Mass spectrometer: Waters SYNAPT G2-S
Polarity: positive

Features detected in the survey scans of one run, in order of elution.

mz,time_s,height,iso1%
183.116,383,1.6e3,-
141.070,383,1.6e3,-
525.226,383,9.4e2,-
171.117,387,3.0e3,-
441.171,387,2.7e3,-
172.975,387,2.6e3,-
249.184,387,2.5e3,-
211.147,387,2.2e3,-
237.109,387,2.2e3,-
197.132,387,2.2e3,-
232.996,387,2.0e3,-
189.127,387,1.6e3,-
461.175,387,1.5e3,-
753.365,387,1.4e3,-
417.200,392,3.2e3,-
351.140,392,3.1e3,-
147.079,392,3.0e3,-
499.246,392,2.8e3,-
249.146,392,2.1e3,-
333.204,392,1.9e3,-
231.174,392,1.6e3,-
497.233,392,1.5e3,-
307.152,392,1.4e3,-
344.188,392,1.3e3,-
527.243,392,1.3e3,-
577.332,392,1.2e3,-
437.176,395,3.3e3,-
451.156,395,3.1e3,-
261.146,395,3.0e3,-
337.161,395,2.9e3,-
349.197,395,2.7e3,-
309.166,395,2.4e3,-
425.176,395,2.0e3,-
403.185,395,1.8e3,-
360.182,395,1.4e3,-
229.158,395,1.4e3,-
169.101,395,1.4e3,-
397.254,395,1.3e3,-
259.168,395,1.3e3,-
173.096,395,1.2e3,-
